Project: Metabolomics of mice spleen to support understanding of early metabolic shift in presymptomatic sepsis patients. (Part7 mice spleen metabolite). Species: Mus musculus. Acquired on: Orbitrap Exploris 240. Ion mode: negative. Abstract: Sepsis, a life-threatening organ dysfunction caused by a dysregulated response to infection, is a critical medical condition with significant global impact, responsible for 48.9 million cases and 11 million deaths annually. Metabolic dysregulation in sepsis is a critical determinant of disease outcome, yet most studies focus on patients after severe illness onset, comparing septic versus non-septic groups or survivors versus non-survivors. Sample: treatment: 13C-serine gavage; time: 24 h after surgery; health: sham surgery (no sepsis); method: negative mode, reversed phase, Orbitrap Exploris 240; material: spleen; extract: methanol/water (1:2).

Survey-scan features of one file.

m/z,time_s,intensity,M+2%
217.866,306,1.5e5,-
301.152,306,7.6e4,-
415.231,306,7.5e4,-
514.174,306,5.7e4,-
486.221,306,1.5e5,-
357.251,306,1.5e5,-
372.189,306,1.4e5,-
406.949,306,7.0e4,-
345.178,306,6.3e4,-
366.016,306,5.5e4,-
345.080,307,2.4e5,-
601.153,307,2.2e5,-
322.003,307,2.1e5,36
311.974,307,1.8e5,-
190.018,307,1.6e5,-
427.007,307,1.4e5,-
313.971,307,1.3e5,-
318.061,307,1.3e5,-
428.015,307,1.2e5,-
324.168,307,1.0e5,-
382.010,307,1.0e5,-
287.034,307,9.2e4,-
329.183,307,7.8e4,-
286.026,307,7.5e4,-
350.072,307,7.1e4,-
478.129,308,3.3e5,-
332.031,308,3.2e5,-
488.158,308,2.1e5,-
301.050,308,1.7e5,-
326.997,308,1.7e5,-
554.222,308,1.0e5,-
359.230,308,8.5e4,-
414.034,308,7.6e4,-
428.216,308,6.6e4,-
327.987,308,3.0e5,-
338.015,308,2.9e5,-
300.042,308,2.0e5,-
291.021,308,1.6e5,-
599.814,308,1.3e5,-
290.013,308,1.1e5,-
317.094,308,1.0e5,-
328.995,308,1.0e5,-
344.052,308,9.8e4,-
340.151,308,8.5e4,-
446.980,308,6.7e4,-
334.023,308,6.4e4,-
423.037,309,2.1e5,-
136.910,309,1.9e5,-
125.873,309,1.7e5,-
180.900,309,1.5e5,-
385.257,309,1.4e5,-
413.008,309,1.4e5,-
309.113,309,1.4e5,-
170.871,309,1.2e5,-
402.979,309,1.2e5,-
378.039,309,1.2e5,-
392.108,309,9.8e4,-
352.115,309,9.6e4,-
332.146,309,7.2e4,-
238.858,309,6.7e4,-
376.066,310,2.5e5,-
366.215,310,5.7e4,-
273.065,310,7.5e4,-
379.199,310,6.9e4,-
387.188,310,5.7e4,-
287.055,311,4.5e5,-
397.008,311,4.4e5,25
411.920,311,3.8e5,-
385.972,311,3.7e5,32
413.917,311,3.6e5,-
319.066,311,2.8e5,-
212.104,311,2.6e5,-
343.199,311,2.0e5,-
289.052,311,1.9e5,-
367.047,311,1.7e5,-
337.137,311,1.4e5,-
320.146,311,1.1e5,-
135.032,311,9.5e4,-
398.950,311,8.9e4,-
134.988,311,8.6e4,-
415.914,311,8.1e4,-
314.074,311,7.7e4,-
379.937,311,7.0e4,-
192.034,311,6.6e4,-
409.079,311,6.3e4,-
316.899,311,5.7e4,-
503.190,312,2.2e5,-
256.955,312,1.5e5,-
315.167,312,9.8e4,-
339.838,312,7.9e4,-
339.053,312,7.3e4,-
395.207,312,6.0e4,-
496.935,312,5.6e4,-
357.225,312,9.0e4,-
373.173,312,7.3e4,-
329.220,314,4.6e5,-
308.125,314,4.4e5,-
102.949,314,3.0e5,-
326.094,314,6.5e4,-
789.954,314,5.6e4,-
